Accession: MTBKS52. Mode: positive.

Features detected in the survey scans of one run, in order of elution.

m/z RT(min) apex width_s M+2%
676.670 15.00 1.7e1 4 -
688.695 15.00 1.6e1 4 -
113.966 15.00 1.6e1 8 -
101.968 15.00 1.3e1 11 -
571.492 15.00 1.2e1 7 -
597.612 15.00 9.1e0 5 -
564.556 15.01 3.2e1 9 -
577.570 15.01 2.2e1 4 -
553.552 15.01 1.8e1 7 -
470.473 15.01 1.7e1 8 -
669.613 15.01 7.1e0 3 -
138.982 15.02 3.2e1 6 -
546.505 15.02 2.6e1 7 -
529.475 15.02 7.1e0 3 -
496.484 15.03 3.0e1 4 -
508.489 15.03 2.8e1 5 -
588.546 15.03 2.0e1 7 -
521.492 15.03 1.9e1 6 -
286.914 15.04 2.6e1 5 -
602.570 15.04 2.5e1 4 -
244.884 15.04 1.9e1 5 -
558.516 15.04 1.8e1 4 -
271.099 15.04 1.6e1 4 -
103.960 15.04 1.4e1 10 -
109.521 15.04 1.2e1 6 -
538.537 15.04 3.9e1 9 -
524.512 15.04 3.1e1 9 -
594.594 15.04 2.9e1 5 -
578.574 15.04 2.9e1 3 -
453.792 15.04 2.8e1 5 -
567.559 15.04 1.8e1 4 -
537.529 15.04 1.5e1 7 -
569.576 15.04 1.5e1 5 -
587.509 15.04 9.1e0 5 -
108.516 15.04 8.1e0 4 -
284.914 15.05 5.0e1 16 -
145.954 15.05 4.5e1 4 -
534.506 15.05 3.2e1 5 -
548.516 15.05 3.1e1 5 -
678.699 15.05 1.1e1 5 -
